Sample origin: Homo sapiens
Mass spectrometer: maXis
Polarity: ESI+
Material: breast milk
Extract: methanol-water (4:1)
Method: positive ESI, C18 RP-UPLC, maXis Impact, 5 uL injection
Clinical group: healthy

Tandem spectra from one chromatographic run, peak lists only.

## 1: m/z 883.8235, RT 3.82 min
(169.133,0.817) (183.150,0.651) (197.128,0.606) (199.179,0.697) (205.118,0.710) (211.143,0.610) (227.176,0.625) (230.114,0.585) (252.109,0.464) (280.165,0.967) (298.177,0.497) (365.206,0.518) (426.232,0.577) (448.229,0.580) (540.796,0.504) (572.329,0.805) (572.829,0.571) (589.319,0.571) (729.404,0.713) (753.407,0.521) (804.434,0.513) (862.478,1.000)

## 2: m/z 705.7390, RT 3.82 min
(147.076,0.100) (159.112,0.165) (187.107,0.061) (198.124,0.054) (226.120,0.280) (226.155,0.045) (227.110,0.074) (244.129,1.000) (245.133,0.136) (354.178,0.180) (380.742,0.049) (381.241,0.057) (425.255,0.043) (453.246,0.217) (504.242,0.077) (535.356,0.045) (550.346,0.053) (552.316,0.133) (603.309,0.046) (648.454,0.054) (649.441,0.049) (663.429,0.065)

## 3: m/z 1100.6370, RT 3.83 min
(183.150,0.283) (204.088,0.293) (211.144,0.298) (213.160,0.339) (218.112,0.138) (226.118,0.205) (310.212,0.570) (354.177,0.241) (366.139,0.233) (395.300,0.186) (414.235,0.627) (423.297,0.178) (453.248,0.270) (552.314,0.476) (888.989,0.318) (889.498,0.225) (889.996,0.200) (974.602,0.152) (994.057,0.282) (994.564,0.297) (995.057,0.158) (1100.637,1.000)

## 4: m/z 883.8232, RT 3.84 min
(136.077,0.557) (169.133,0.673) (183.149,0.746) (197.128,0.564) (199.179,0.730) (205.118,0.683) (211.144,0.688) (227.175,0.623) (230.114,0.708) (252.109,0.584) (280.165,1.000) (282.180,0.577) (298.177,0.479) (426.234,0.528) (448.229,0.878) (540.797,0.603) (572.326,0.785) (572.831,0.497) (589.321,0.537) (729.402,0.659) (804.436,0.582) (862.475,0.729)

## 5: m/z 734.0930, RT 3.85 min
(183.149,0.689) (185.166,0.395) (197.125,0.251) (198.130,0.185) (200.103,0.572) (201.086,0.814) (211.143,0.221) (213.160,0.791) (218.117,0.411) (226.118,1.000) (233.127,0.330) (310.212,0.519) (325.192,0.174) (354.176,0.932) (365.200,0.172) (414.235,0.289) (453.248,0.711) (535.302,0.245) (552.316,0.465) (564.314,0.279) (663.395,0.338) (682.373,0.355)

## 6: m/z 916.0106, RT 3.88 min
(183.150,0.093) (198.123,0.081) (226.118,0.581) (248.123,0.116) (327.165,0.087) (340.190,0.066) (345.176,1.000) (346.179,0.183) (351.203,0.132) (352.198,0.100) (355.231,0.103) (379.198,0.168) (436.259,0.070) (478.274,0.119) (495.289,0.055) (555.316,0.059) (590.367,0.058) (608.376,0.077) (696.413,0.056) (697.368,0.065) (780.424,0.092) (786.482,0.073)

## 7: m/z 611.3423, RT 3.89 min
(101.072,0.147) (115.087,0.118) (183.150,0.266) (198.125,0.105) (199.180,0.088) (211.143,0.189) (213.085,0.087) (226.119,1.000) (227.117,0.114) (230.111,0.071) (239.112,0.072) (248.132,0.076) (328.148,0.164) (342.183,0.083) (345.177,0.312) (355.233,0.176) (371.130,0.071) (377.215,0.138) (388.165,0.085) (408.252,0.122) (436.255,0.328) (598.319,0.117)

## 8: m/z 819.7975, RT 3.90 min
(226.120,0.554) (226.156,0.270) (256.109,0.233) (257.105,0.136) (354.178,0.512) (355.175,0.309) (356.184,0.120) (373.191,0.113) (383.194,0.147) (400.234,0.262) (453.242,0.302) (552.315,0.201) (597.814,0.123) (606.325,0.366) (606.834,0.263) (607.332,0.317) (660.344,1.000) (661.351,0.191) (662.361,0.129) (663.413,0.123) (759.412,0.410) (760.434,0.175)

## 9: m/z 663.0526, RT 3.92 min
(116.070,0.324) (159.112,0.501) (198.125,0.188) (226.118,1.000) (226.155,0.259) (227.122,0.149) (233.128,0.554) (243.143,0.224) (257.126,0.145) (261.122,0.467) (354.177,0.787) (376.183,0.189) (380.733,0.200) (438.305,0.144) (453.245,0.551) (524.315,0.161) (550.335,0.129) (552.311,0.363) (553.316,0.123) (613.864,0.144) (614.372,0.136) (648.439,0.218)

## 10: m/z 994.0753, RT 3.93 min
(159.112,0.108) (226.118,0.352) (233.128,0.532) (261.123,0.736) (262.124,0.102) (279.132,0.092) (354.176,0.185) (376.186,1.000) (377.190,0.214) (453.244,0.167) (475.255,0.126) (552.315,0.142) (613.862,0.107) (648.443,0.103) (663.403,0.163) (712.929,0.120) (805.981,0.108) (806.482,0.088) (849.527,0.084) (873.551,0.111) (900.530,0.107) (994.076,0.356)

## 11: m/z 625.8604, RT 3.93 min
(116.071,0.120) (183.150,0.070) (211.149,0.069) (226.118,0.222) (233.129,0.312) (261.123,0.136) (351.959,0.049) (354.177,0.291) (355.173,0.049) (415.972,0.044) (453.245,0.162) (454.248,0.054) (475.988,0.046) (478.989,0.098) (540.009,0.087) (541.012,0.168) (541.998,0.047) (549.332,0.049) (552.315,0.137) (622.026,0.416) (623.033,1.000) (624.033,0.345)

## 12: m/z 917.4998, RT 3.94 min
(198.121,0.136) (226.118,1.000) (283.132,0.166) (323.172,0.323) (340.186,0.142) (341.186,0.138) (345.175,0.452) (351.203,0.304) (378.211,0.128) (379.194,0.263) (408.258,0.253) (436.249,0.205) (437.265,0.151) (438.235,0.744) (439.238,0.184) (440.253,0.214) (450.274,0.141) (478.271,0.210) (564.281,0.232) (624.367,0.139) (740.436,0.134) (774.414,0.146)
